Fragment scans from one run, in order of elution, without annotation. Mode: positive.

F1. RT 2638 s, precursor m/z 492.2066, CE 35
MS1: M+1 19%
Ion m/z	181.050	204.965	208.966	277.107	294.936	307.064	312.933	325.007	329.230	331.361	426.687	455.984	474.230	474.923
Rel. Int.	26	6	5	100	14	13	16	9	8	12	5	11	30	9

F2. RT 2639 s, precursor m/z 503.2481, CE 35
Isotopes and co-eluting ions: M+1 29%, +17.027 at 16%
Ion m/z	192.113	312.107	323.262	324.263	341.275	342.136	371.922	373.232	380.416	422.866	459.534	486.091	487.087	495.311
Rel. Int.	15	24	20	68	13	21	27	18	13	18	11	100	27	31

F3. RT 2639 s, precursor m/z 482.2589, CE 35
Ion m/z	153.004	170.964	230.177	285.018	303.179	320.226	331.829	332.759	405.236	409.152	419.334	438.373	446.404	464.318
Rel. Int.	23	22	13	26	49	32	29	12	34	13	12	23	26	100

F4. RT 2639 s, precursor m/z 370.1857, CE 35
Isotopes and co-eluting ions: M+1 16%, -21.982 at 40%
Ion m/z	133.121	151.146	191.022	209.122	213.103	264.956	310.937	325.232	335.237	343.378	344.377	353.222	355.389	356.295
Rel. Int.	3	6	8	100	1	1	3	2	1	2	1	9	2	3

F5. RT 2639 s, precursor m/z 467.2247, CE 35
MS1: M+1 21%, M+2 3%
Ion m/z	229.189	303.322	315.319	368.269	388.438	392.878	396.390	405.373	422.122	436.171	439.236	440.335	450.273	451.422
Rel. Int.	14	31	13	12	11	16	29	13	41	11	11	20	100	13

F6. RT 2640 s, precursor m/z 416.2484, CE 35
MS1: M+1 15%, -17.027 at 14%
Ion m/z	147.082	190.862	235.114	279.017	297.307	323.127	352.354	353.092	399.178
Rel. Int.	4	4	4	5	1	3	2	10	100

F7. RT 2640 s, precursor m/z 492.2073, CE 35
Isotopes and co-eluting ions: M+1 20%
Ion m/z	180.993	205.108	258.930	277.089	295.082	307.139	312.232	313.095	324.927	331.395	342.676	431.243	456.991	474.211
Rel. Int.	32	8	8	100	6	10	6	7	5	10	11	4	5	33

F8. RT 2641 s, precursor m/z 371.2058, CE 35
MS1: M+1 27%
Ion m/z	133.067	137.012	151.129	165.174	191.052	209.039	228.939	266.200	308.987	325.169	335.155	339.336	343.370	353.137
Rel. Int.	7	2	10	2	13	100	3	1	2	2	2	2	2	15

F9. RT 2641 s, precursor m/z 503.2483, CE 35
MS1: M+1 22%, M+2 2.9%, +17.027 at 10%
Ion m/z	174.859	210.002	312.121	324.059	325.306	342.148	372.120	423.005	441.507	459.054	468.278	469.325	486.205	487.227
Rel. Int.	15	17	16	70	25	33	24	28	19	27	27	20	100	67

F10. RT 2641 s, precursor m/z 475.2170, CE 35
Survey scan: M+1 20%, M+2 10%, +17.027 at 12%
Ion m/z	146.988	177.086	191.076	264.857	278.842	299.278	309.146	341.119	384.960	386.109	409.051	429.146	430.124	457.330
Rel. Int.	14	7	5	4	4	3	5	8	3	5	4	100	56	16

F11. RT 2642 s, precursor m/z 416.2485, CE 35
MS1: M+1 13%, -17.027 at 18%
Ion m/z	147.009	190.991	235.043	278.947	297.078	322.966	353.141	399.178
Rel. Int.	3	2	5	3	2	3	8	100

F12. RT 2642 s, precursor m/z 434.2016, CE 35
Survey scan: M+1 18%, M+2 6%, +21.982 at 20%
Ion m/z	172.867	195.890	288.274	314.212	336.790	338.094	363.451	368.030	381.079	383.287	391.781	398.206	411.141	416.141
Rel. Int.	7	5	7	10	6	7	11	49	7	11	5	17	8	100

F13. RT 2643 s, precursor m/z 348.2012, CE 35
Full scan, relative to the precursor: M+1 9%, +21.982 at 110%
Ion m/z	144.932	204.143	250.843	270.042	272.803	275.848	286.355	288.145	302.075	320.081	321.046	330.170	334.227	338.889
Rel. Int.	19	16	10	11	12	17	43	44	18	9	51	100	13	32

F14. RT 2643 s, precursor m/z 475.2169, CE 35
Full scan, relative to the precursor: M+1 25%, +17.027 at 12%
Ion m/z	146.919	177.087	220.953	265.129	309.257	341.041	342.153	385.188	411.030	429.117	430.231	439.255	457.238	458.370
Rel. Int.	9	6	3	4	3	5	3	6	3	100	31	3	8	3

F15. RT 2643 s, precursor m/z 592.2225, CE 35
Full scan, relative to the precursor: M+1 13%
Ion m/z	207.015	249.000	266.853	376.928	382.300	412.202	412.977	428.356	430.265	458.888	547.348	574.162	575.215	582.634
Rel. Int.	85	79	96	31	42	20	100	23	26	12	12	57	66	21

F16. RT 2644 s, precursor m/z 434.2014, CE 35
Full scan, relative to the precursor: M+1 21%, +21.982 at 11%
Ion m/z	189.224	254.201	272.040	313.347	328.161	338.141	362.392	368.163	374.363	375.462	380.228	390.035	398.206	416.111
Rel. Int.	5	3	9	5	5	20	11	17	3	5	6	5	7	100

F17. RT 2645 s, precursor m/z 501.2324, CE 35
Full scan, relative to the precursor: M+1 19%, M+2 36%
Ion m/z	271.200	302.141	306.225	331.824	335.203	339.224	413.353	441.230	443.372	457.211	466.323	471.278	483.153	492.865
Rel. Int.	18	18	19	27	23	83	20	31	16	66	23	26	100	17

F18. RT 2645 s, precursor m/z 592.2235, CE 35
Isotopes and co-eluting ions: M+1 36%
Ion m/z	207.039	248.953	266.328	267.004	376.715	382.334	412.093	412.867	428.009	430.097	556.020	557.146	574.056	575.147
Rel. Int.	72	57	14	100	19	14	20	58	14	21	15	22	42	63

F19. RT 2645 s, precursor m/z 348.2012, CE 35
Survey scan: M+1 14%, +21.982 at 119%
Ion m/z	133.034	136.040	186.194	209.147	240.098	256.958	266.987	288.246	292.992	295.179	319.966	320.826	330.066	330.740
Rel. Int.	5	9	11	6	8	6	5	31	6	9	11	15	100	31

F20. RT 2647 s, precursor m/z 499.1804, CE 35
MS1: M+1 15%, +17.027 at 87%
Ion m/z	251.222	281.296	286.113	302.937	353.129	361.684	424.219	453.202	455.352	463.294	467.345	471.117	481.196	482.132
Rel. Int.	4	5	3	4	4	4	3	10	6	5	4	9	100	7

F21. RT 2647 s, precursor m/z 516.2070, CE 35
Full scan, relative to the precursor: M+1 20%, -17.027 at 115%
Ion m/z	173.056	280.978	299.100	309.187	316.902	334.853	369.133	386.082	387.243	441.184	480.302	481.079	498.015	498.736
Rel. Int.	3	3	12	4	11	32	13	4	35	6	6	28	12	100

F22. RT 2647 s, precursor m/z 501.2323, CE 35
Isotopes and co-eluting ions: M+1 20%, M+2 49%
Ion m/z	253.004	321.376	339.289	351.355	406.236	415.100	439.332	440.339	442.088	443.300	457.296	465.298	471.450	483.291
Rel. Int.	17	26	40	9	9	11	12	10	8	17	100	13	8	84

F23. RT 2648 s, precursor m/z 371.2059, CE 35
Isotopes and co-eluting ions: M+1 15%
Ion m/z	133.088	134.017	191.023	192.122	209.038	210.056	256.226	312.719	326.391	327.901	334.752	336.251	354.234	355.315
Rel. Int.	31	35	30	34	77	58	22	12	12	10	10	11	100	100

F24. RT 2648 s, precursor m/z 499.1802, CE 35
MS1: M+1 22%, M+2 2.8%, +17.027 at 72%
Ion m/z	222.978	251.200	268.154	299.033	337.207	378.286	453.202	455.379	463.284	466.519	480.424	481.258	482.163	489.694
Rel. Int.	6	5	3	3	5	3	19	17	9	6	15	100	9	3

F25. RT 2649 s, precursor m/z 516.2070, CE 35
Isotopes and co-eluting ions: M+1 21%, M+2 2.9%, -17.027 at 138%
Ion m/z	172.925	179.094	299.122	309.160	317.013	334.266	334.947	369.178	387.073	441.256	480.293	481.004	497.668	498.708
Rel. Int.	3	2	7	2	8	3	17	8	24	4	3	28	7	100

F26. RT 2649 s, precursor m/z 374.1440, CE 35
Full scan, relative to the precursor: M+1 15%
Ion m/z	126.894	194.894	199.099	216.908	230.949	234.915	248.098	249.094	266.111	303.011	320.077	320.986	338.259	339.002
Rel. Int.	39	17	13	15	19	11	11	17	10	12	12	60	27	100

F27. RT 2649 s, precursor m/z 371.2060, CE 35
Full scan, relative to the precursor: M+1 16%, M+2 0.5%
Ion m/z	192.238	195.212	209.238	210.157	235.165	287.259	309.074	341.414	345.115	349.808	354.223	355.135	357.078	358.377
Rel. Int.	33	7	31	48	10	8	8	9	18	7	68	100	7	7

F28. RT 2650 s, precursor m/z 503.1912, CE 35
Ion m/z	161.097	173.045	179.128	191.016	217.096	291.212	311.200	323.045	340.276	341.134	370.863	441.325	467.095	485.082
Rel. Int.	9	3	3	6	7	11	39	100	6	22	6	9	3	29

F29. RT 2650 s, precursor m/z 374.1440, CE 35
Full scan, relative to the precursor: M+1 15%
Ion m/z	126.952	171.078	199.053	216.971	231.222	234.917	248.977	303.043	320.092	320.938	337.763	338.371	339.010	356.217
Rel. Int.	23	8	10	16	10	10	14	14	7	48	8	8	100	6

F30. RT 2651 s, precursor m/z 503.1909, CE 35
Ion m/z	146.967	160.963	173.171	175.053	209.145	233.230	291.106	305.352	311.152	323.169	341.296	371.081	437.257	485.128
Rel. Int.	3	8	3	11	3	3	8	2	41	100	21	4	3	26

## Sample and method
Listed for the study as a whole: Petroselinum crispum, blank sample
Mass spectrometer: LTQ-FT (Thermo Fisher Scientific)
Run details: organism: Petroselinum crispum; tissue: shoot; cultivar: Paramount; treatment: greenhouse grown
Project: LC-MS analysis of parsley
